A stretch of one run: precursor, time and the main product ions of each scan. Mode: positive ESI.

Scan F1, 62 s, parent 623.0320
Product m/z: 393.970,413.976,415.974,455.987,475.993,477.989,540.006,541.007,558.017,623.032
rel. int.: 23,15,14,21,24,40,100,13,34,93

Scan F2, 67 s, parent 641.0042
Product m/z: 184.097,188.075,220.131,329.073,456.004,540.009,582.032,602.021,603.021,619.974
rel. int.: 4,4,5,5,5,6,6,100,17,5

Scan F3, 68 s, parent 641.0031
Product m/z: 195.099,291.085,470.187,478.003,562.037,582.020,602.023,603.029,604.027,617.969
rel. int.: 7,7,9,13,8,9,100,16,9,9

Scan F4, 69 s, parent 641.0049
Product m/z: 320.977,439.184,518.008,540.005,542.021,562.029,582.014,602.023,603.025,603.077
rel. int.: 6,5,7,9,6,5,14,100,10,5

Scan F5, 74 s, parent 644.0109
Product m/z: 290.053,518.016,562.013,582.018,602.028,603.023,617.979,639.959,641.016,644.016
rel. int.: 8,21,9,16,100,13,8,11,14,40

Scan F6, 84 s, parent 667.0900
Product m/z: 478.000,540.008,541.013,558.017,602.020,621.883,622.028,623.026,624.026,624.376
rel. int.: 3,11,5,4,5,4,100,17,3,3

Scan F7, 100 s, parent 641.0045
Product m/z: 308.975,339.017,393.968,518.013,562.005,582.026,602.024,603.022,619.986,622.028
rel. int.: 4,4,4,6,5,5,100,16,8,10

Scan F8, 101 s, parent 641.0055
Product m/z: 351.949,517.986,518.018,552.108,582.024,602.022,603.018,622.017,637.975,640.997
rel. int.: 4,4,6,4,5,100,6,4,4,6

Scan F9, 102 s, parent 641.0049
Product m/z: 157.999,238.136,271.990,393.975,517.997,540.009,562.040,582.022,602.024,603.015
rel. int.: 5,5,5,4,9,12,6,6,100,18

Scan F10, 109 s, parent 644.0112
Product m/z: 338.999,378.919,455.994,562.025,582.011,602.021,603.040,637.994,639.970,644.011
rel. int.: 9,10,9,11,15,100,13,10,12,81

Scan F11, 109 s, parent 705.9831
Product m/z: 455.990,537.980,602.025,603.029,619.961,622.038,644.014,645.018,685.997,705.981
rel. int.: 7,7,53,16,9,17,70,16,11,100

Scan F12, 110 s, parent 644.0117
Product m/z: 453.986,540.018,582.024,597.968,602.026,603.019,619.967,622.027,640.974,644.014
rel. int.: 8,8,21,7,100,16,10,8,9,71

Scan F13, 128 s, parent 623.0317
Product m/z: 331.954,393.970,413.978,415.971,455.987,475.993,477.989,540.006,558.017,623.031
rel. int.: 13,25,16,14,23,24,40,100,34,100

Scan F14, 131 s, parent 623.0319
Product m/z: 393.970,413.976,415.972,455.987,475.993,477.988,540.005,541.007,558.016,623.031
rel. int.: 23,14,15,23,25,40,100,13,35,91

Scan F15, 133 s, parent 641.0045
Product m/z: 248.957,251.975,455.991,518.011,540.009,562.029,582.021,602.022,603.036,637.964
rel. int.: 4,4,5,6,8,5,12,100,15,5

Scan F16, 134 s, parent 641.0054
Product m/z: 197.161,229.121,455.986,518.015,582.020,597.961,601.940,602.024,603.024,641.006
rel. int.: 5,6,8,6,13,5,8,100,17,11

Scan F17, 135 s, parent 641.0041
Product m/z: 393.976,479.989,501.994,518.006,519.999,540.005,562.013,602.022,603.026,641.010
rel. int.: 4,5,5,8,4,5,6,100,12,6

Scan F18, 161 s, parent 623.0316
Product m/z: 393.970,413.976,415.973,455.987,475.993,477.989,540.005,541.009,558.017,623.032
rel. int.: 23,16,13,19,24,37,100,12,33,92

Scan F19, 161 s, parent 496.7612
Product m/z: 110.071,183.149,184.154,211.144,215.144,224.116,252.112,267.107,351.178,381.149
rel. int.: 23,100,20,56,25,16,29,15,19,22

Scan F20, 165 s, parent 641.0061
Product m/z: 183.151,245.122,270.105,455.982,540.010,582.007,601.965,602.028,603.026,641.002
rel. int.: 7,7,6,9,11,6,9,100,21,21

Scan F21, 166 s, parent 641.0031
Product m/z: 199.054,201.093,229.156,415.233,539.987,542.009,602.020,603.019,617.976,640.999
rel. int.: 7,7,9,7,7,8,100,17,9,14

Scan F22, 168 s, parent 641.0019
Product m/z: 131.959,145.051,213.159,330.974,456.003,540.003,582.010,602.019,617.977,641.005
rel. int.: 6,6,6,6,7,12,13,100,6,9

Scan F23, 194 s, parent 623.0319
Product m/z: 393.969,413.977,415.971,455.986,475.992,477.989,540.005,541.009,558.015,623.031
rel. int.: 23,15,15,19,22,41,98,13,36,100

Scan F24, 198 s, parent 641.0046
Product m/z: 125.992,393.974,517.997,540.013,582.015,601.953,602.026,603.013,639.308,641.003
rel. int.: 7,8,9,9,11,7,100,15,6,9

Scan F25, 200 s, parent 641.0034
Product m/z: 133.053,254.153,268.172,541.227,561.998,582.014,583.280,602.018,603.024,637.973
rel. int.: 7,11,8,9,7,10,8,100,26,7

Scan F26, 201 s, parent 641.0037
Product m/z: 211.146,482.945,519.999,540.010,582.013,601.958,602.023,603.023,639.269,641.012
rel. int.: 8,8,7,8,13,11,100,6,8,11

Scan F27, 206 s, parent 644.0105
Product m/z: 201.101,245.111,504.204,517.996,582.015,602.023,603.019,603.056,639.973,644.012
rel. int.: 12,13,12,12,20,100,19,11,15,42

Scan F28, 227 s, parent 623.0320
Product m/z: 393.970,413.977,415.973,455.987,475.993,477.989,540.006,541.009,558.016,623.032
rel. int.: 25,15,15,21,24,39,100,13,32,89

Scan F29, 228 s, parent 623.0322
Product m/z: 331.953,393.969,413.976,415.971,455.988,475.993,477.989,540.006,558.017,623.032
rel. int.: 12,23,15,13,20,24,40,100,33,94

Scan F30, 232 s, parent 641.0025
Product m/z: 371.961,517.998,539.999,552.235,570.232,582.020,602.021,603.017,637.988,641.007
rel. int.: 9,10,9,12,8,8,100,19,8,15

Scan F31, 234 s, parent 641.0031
Product m/z: 292.987,312.971,313.168,517.992,539.998,601.959,602.026,603.026,619.977,641.004
rel. int.: 6,6,6,7,6,8,100,18,6,17

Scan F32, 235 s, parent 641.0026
Product m/z: 133.088,187.107,254.078,333.167,391.215,518.267,521.985,582.031,602.026,603.019
rel. int.: 6,7,6,7,6,7,7,9,100,15

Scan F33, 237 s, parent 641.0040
Product m/z: 460.990,518.000,540.007,582.007,601.959,602.023,603.023,604.040,619.973,640.998
rel. int.: 7,10,12,10,6,100,18,7,7,13

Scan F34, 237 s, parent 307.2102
Product m/z: 121.012,137.009,155.016,171.013,172.015,173.014,184.098,223.119,239.111,258.857
rel. int.: 8,17,16,100,9,8,9,9,7,8

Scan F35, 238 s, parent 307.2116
Product m/z: 113.112,139.014,152.999,155.019,157.001,157.019,171.016,172.016,195.032,263.083
rel. int.: 9,9,12,15,11,7,100,14,7,10

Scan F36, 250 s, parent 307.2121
Product m/z: 102.094,121.016,137.008,153.005,155.019,157.003,171.015,172.016,192.986,239.112
rel. int.: 6,25,13,10,67,11,100,39,8,11

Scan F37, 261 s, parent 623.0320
Product m/z: 331.952,393.969,413.976,415.973,455.986,475.993,477.989,540.006,558.016,623.032
rel. int.: 12,24,15,15,20,22,38,100,33,86

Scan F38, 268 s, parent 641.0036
Product m/z: 109.031,239.049,424.905,517.993,539.997,582.008,601.958,602.022,603.025,621.996
rel. int.: 8,6,6,8,12,11,7,100,11,6

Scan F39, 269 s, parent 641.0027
Product m/z: 128.069,299.152,371.078,383.046,517.998,540.006,582.016,602.023,603.022,641.005
rel. int.: 8,7,6,7,7,11,13,100,15,34

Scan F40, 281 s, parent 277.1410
Product m/z: 117.073,163.025,179.082,181.147,191.088,193.986,201.050,219.056,222.939,233.137
rel. int.: 10,11,9,11,20,10,40,100,8,16

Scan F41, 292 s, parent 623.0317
Product m/z: 331.955,393.970,413.976,415.971,455.987,475.994,477.989,540.006,558.016,623.032
rel. int.: 12,22,16,14,20,23,42,100,33,86

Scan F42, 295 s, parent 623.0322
Product m/z: 331.952,393.969,413.977,415.972,455.985,475.992,477.989,540.006,558.016,623.032
rel. int.: 12,23,16,13,22,24,40,100,34,87

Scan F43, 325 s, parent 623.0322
Product m/z: 331.952,393.969,413.976,415.972,455.986,475.993,477.989,540.006,558.018,623.032
rel. int.: 14,22,15,14,21,23,39,100,34,91

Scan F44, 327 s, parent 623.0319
Product m/z: 331.952,393.970,413.977,415.971,455.988,475.995,477.990,540.006,558.015,623.031
rel. int.: 13,22,14,12,21,24,40,100,33,87

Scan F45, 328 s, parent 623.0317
Product m/z: 393.970,413.975,415.972,455.987,475.993,477.988,540.005,541.008,558.015,623.031
rel. int.: 22,15,13,20,25,38,100,12,32,96

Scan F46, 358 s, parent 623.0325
Product m/z: 331.954,393.969,413.977,415.972,455.987,475.991,477.989,540.007,558.017,623.032
rel. int.: 15,24,17,14,26,23,43,100,33,87

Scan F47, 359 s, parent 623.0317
Product m/z: 393.970,413.976,415.971,455.986,475.994,477.989,540.006,541.008,558.016,623.031
rel. int.: 22,12,14,22,23,39,100,12,33,86

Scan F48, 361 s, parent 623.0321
Product m/z: 393.969,413.977,415.972,455.986,475.993,477.988,540.005,541.008,558.015,623.032
rel. int.: 23,15,14,19,25,38,100,13,32,86

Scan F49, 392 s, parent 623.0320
Product m/z: 331.952,393.970,413.977,415.971,455.988,475.993,477.989,540.006,558.017,623.032
rel. int.: 13,23,16,14,21,22,41,100,31,93

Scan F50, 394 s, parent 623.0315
Product m/z: 331.952,393.971,413.977,415.973,455.987,475.995,477.990,540.006,558.016,623.032
rel. int.: 17,26,18,17,22,27,45,100,36,90

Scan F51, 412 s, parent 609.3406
Product m/z: 137.101,206.097,206.887,237.110,279.120,295.114,311.258,549.056,607.322,609.338
rel. int.: 4,5,4,4,4,4,6,4,20,100

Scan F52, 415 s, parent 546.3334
Product m/z: 263.049,319.109,320.108,375.169,376.175,377.180,431.232,432.241,488.297,509.276
rel. int.: 11,38,15,100,30,4,20,5,6,6

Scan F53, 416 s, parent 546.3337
Product m/z: 211.132,263.045,319.111,320.097,375.169,376.171,393.185,431.235,432.233,487.301
rel. int.: 4,22,48,5,100,15,4,30,8,7

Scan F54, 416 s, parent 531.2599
Product m/z: 202.967,241.120,319.152,320.099,375.171,376.177,531.260
rel. int.: 4,3,4,3,16,4,100

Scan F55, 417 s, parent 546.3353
Product m/z: 263.045,319.109,320.111,375.170,376.172,377.174,431.236,432.242,487.288,509.284
rel. int.: 18,41,9,100,33,5,18,8,6,8

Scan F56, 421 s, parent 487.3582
Product m/z: 133.101,153.055,263.049,311.270,319.104,320.116,375.168,381.127,424.012,487.362
rel. int.: 10,3,16,3,18,5,19,3,3,100

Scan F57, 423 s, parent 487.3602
Product m/z: 170.048,233.107,263.044,319.052,319.103,320.118,327.195,375.168,485.119,487.362
rel. int.: 6,5,9,5,15,8,6,16,10,100

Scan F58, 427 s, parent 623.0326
Product m/z: 331.953,393.970,413.977,415.972,455.987,475.993,477.989,540.006,558.017,623.032
rel. int.: 12,24,16,16,20,22,40,100,33,84

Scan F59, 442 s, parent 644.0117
Product m/z: 139.021,153.007,155.020,156.021,171.015,172.015,289.098,391.300,392.317,393.320
rel. int.: 6,9,15,8,100,10,5,24,7,6

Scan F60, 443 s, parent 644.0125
Product m/z: 155.021,156.020,171.015,172.016,173.011,247.111,285.159,391.308,392.309,641.364
rel. int.: 26,6,100,17,20,7,7,20,17,8

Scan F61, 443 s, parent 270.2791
Product m/z: 100.075,116.110,122.102,137.095,148.091,176.076,189.060,227.982,254.249,270.279
rel. int.: 7,14,6,6,9,6,6,6,13,100

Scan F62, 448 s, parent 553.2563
Product m/z: 120.091,137.106,197.142,225.043,298.348,299.066,419.176,550.627,551.629,553.255
rel. int.: 7,4,4,7,4,7,11,78,38,100

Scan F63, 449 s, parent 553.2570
Product m/z: 107.050,223.059,285.009,332.051,355.068,419.182,550.575,550.627,551.626,553.257
rel. int.: 5,5,4,5,6,7,6,62,44,100

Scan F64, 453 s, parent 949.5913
Product m/z: 239.045,295.108,351.170,543.359,581.241,637.307,761.436,762.439,763.438,949.591
rel. int.: 2,3,1,1,2,2,6,2,1,100

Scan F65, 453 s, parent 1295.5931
Product m/z: 581.243,582.247,637.305,638.310,659.286,660.290,661.293
rel. int.: 6,3,12,5,100,36,8

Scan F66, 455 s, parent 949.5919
Product m/z: 126.052,135.104,189.030,258.881,284.168,295.109,535.383,659.273,660.294,949.590
rel. int.: 6,6,6,6,6,11,6,8,10,100

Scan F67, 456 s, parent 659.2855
Product m/z: 170.118,171.020,179.075,191.062,213.056,269.170,329.269,395.101,469.409,659.287
rel. int.: 6,14,8,5,7,8,7,6,7,100

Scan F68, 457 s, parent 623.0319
Product m/z: 393.970,413.975,415.972,455.987,475.994,477.990,540.006,541.008,558.017,623.033
rel. int.: 23,15,14,21,24,43,100,14,31,91

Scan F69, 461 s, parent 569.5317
Product m/z: 117.038,117.076,131.089,147.085,313.292,314.291,317.251,331.304,553.499,569.531
rel. int.: 7,6,16,5,8,6,20,11,5,100

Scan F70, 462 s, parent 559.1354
Product m/z: 223.064,225.046,227.041,285.001,287.013,301.059,301.213,357.067,359.064,559.130
rel. int.: 8,18,14,8,10,13,9,12,14,100

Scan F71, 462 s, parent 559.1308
Product m/z: 224.068,225.045,226.042,227.040,287.009,299.067,301.055,357.069,358.065,559.131
rel. int.: 7,18,6,14,6,5,10,9,7,100

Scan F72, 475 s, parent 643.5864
Product m/z: 137.011,153.006,155.020,171.013,172.013,173.015,391.309,392.303,393.304,643.577
rel. int.: 6,13,33,100,21,7,27,9,7,10

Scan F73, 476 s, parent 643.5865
Product m/z: 121.014,153.003,155.020,163.074,171.015,172.011,173.010,391.302,392.309,643.577
rel. int.: 11,12,34,5,100,20,10,41,16,14

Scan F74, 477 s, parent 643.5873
Product m/z: 121.015,153.003,155.021,156.021,171.015,172.013,173.012,207.092,391.306,392.309
rel. int.: 7,10,22,11,100,13,16,7,36,10

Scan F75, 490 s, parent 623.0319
Product m/z: 331.955,393.969,413.977,415.972,455.986,475.993,477.989,540.006,558.016,623.032
rel. int.: 14,22,16,13,23,27,40,100,38,95

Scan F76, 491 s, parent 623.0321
Product m/z: 393.970,413.976,415.971,455.988,475.993,477.989,540.006,541.009,558.017,623.032
rel. int.: 22,15,17,19,22,42,100,12,35,92

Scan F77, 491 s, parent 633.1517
Product m/z: 223.065,227.041,287.012,299.058,300.053,301.057,355.065,356.072,357.070,633.150
rel. int.: 22,19,10,10,11,18,11,13,31,100

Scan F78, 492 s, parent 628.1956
Product m/z: 171.015,223.063,225.042,285.009,299.061,303.018,355.069,356.068,357.071,359.029
rel. int.: 51,80,41,55,80,25,100,47,30,35

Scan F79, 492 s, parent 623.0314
Product m/z: 393.968,413.978,415.971,455.989,475.992,477.990,540.006,541.007,558.018,623.032
rel. int.: 25,14,14,19,23,39,100,12,31,91

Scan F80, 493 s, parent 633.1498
Product m/z: 223.063,225.059,285.009,287.006,299.061,300.062,301.058,355.069,357.067,633.150
rel. int.: 21,13,14,8,8,9,14,13,28,100

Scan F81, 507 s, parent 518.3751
Product m/z: 249.061,305.131,306.137,361.191,362.194,363.195,417.218,417.257,418.251,473.329
rel. int.: 10,68,10,100,25,10,17,39,16,16

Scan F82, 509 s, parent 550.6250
Product m/z: 176.067,181.159,183.102,213.120,217.171,298.340,299.359,322.915,529.464,550.625
rel. int.: 3,3,4,3,4,10,4,3,3,100

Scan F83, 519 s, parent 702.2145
Product m/z: 167.055,223.064,225.043,285.010,299.062,355.069,356.070,357.068,359.028,360.029
rel. int.: 20,56,30,41,74,100,39,29,65,23

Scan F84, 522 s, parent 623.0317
Product m/z: 331.954,393.970,413.977,415.973,455.987,475.993,477.989,540.005,558.015,623.032
rel. int.: 13,23,14,16,22,25,40,100,36,94

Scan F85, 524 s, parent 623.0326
Product m/z: 393.969,413.977,415.973,455.987,475.994,477.989,540.006,541.010,558.016,623.033
rel. int.: 27,15,14,22,25,40,100,13,32,90

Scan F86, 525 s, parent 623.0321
Product m/z: 393.971,413.976,415.973,455.988,475.994,477.990,540.005,541.007,558.017,623.031
rel. int.: 26,18,16,25,29,39,100,14,34,91

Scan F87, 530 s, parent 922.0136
Product m/z: 149.067,239.093,325.158,355.071,360.037,415.172,416.181,429.090,471.234,922.012
rel. int.: 4,5,4,4,4,7,5,4,6,100

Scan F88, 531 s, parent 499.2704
Product m/z: 123.042,138.062,155.018,171.008,219.129,227.195,236.140,290.216,497.393,499.272
rel. int.: 6,5,7,18,6,5,5,5,8,100

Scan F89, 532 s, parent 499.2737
Product m/z: 123.047,124.124,135.078,156.012,171.012,209.068,253.063,442.768,497.248,499.273
rel. int.: 5,4,4,5,15,4,5,4,6,100

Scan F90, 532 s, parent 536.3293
Product m/z: 253.042,254.045,271.055,282.280,283.283,309.105,310.109,365.168,366.171,421.226
rel. int.: 92,10,7,8,4,100,20,87,17,8

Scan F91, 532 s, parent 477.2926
Product m/z: 147.117,171.010,177.011,253.042,254.045,255.047,271.055,309.104,365.164,366.158
rel. int.: 10,6,7,100,22,6,7,60,21,7

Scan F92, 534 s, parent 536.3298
Product m/z: 253.042,254.045,271.052,282.279,283.286,299.298,309.105,310.103,365.165,366.173
rel. int.: 79,7,7,44,7,7,100,11,75,19

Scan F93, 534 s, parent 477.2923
Product m/z: 147.119,171.015,239.107,252.990,253.040,255.044,271.055,309.105,310.102,365.158
rel. int.: 7,27,9,7,100,6,7,30,12,15

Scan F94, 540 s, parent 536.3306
Product m/z: 123.040,253.044,281.301,282.279,299.306,309.100,310.113,327.112,363.167,365.172
rel. int.: 7,32,8,100,18,48,10,8,9,21

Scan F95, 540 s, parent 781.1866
Product m/z: 223.061,299.059,300.066,301.061,355.070,356.074,357.068,358.072,359.031,781.190
rel. int.: 28,24,15,17,32,22,26,16,17,100

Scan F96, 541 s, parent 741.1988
Product m/z: 167.056,225.044,239.094,299.062,300.061,301.059,344.975,359.027,360.025,415.037
rel. int.: 61,37,38,100,22,19,20,62,18,21

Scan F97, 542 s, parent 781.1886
Product m/z: 223.064,299.061,300.064,301.058,355.070,356.070,357.068,359.029,360.027,781.188
rel. int.: 15,20,13,16,17,24,23,14,12,100

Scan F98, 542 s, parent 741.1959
Product m/z: 167.055,225.044,239.094,299.061,300.062,301.059,344.973,355.072,359.027,360.025
rel. int.: 51,32,30,100,28,15,19,15,49,17

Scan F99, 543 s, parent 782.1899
Product m/z: 223.064,224.060,285.008,355.067,356.069,357.069,358.066,359.026,361.024,782.192
rel. int.: 18,18,16,26,27,32,17,17,18,100

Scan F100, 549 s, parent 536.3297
Product m/z: 193.090,253.041,282.278,283.279,299.314,300.306,309.102,363.167,365.164,366.173
rel. int.: 9,31,100,12,12,10,21,8,32,9

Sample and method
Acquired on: maXis
Run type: blank
Study: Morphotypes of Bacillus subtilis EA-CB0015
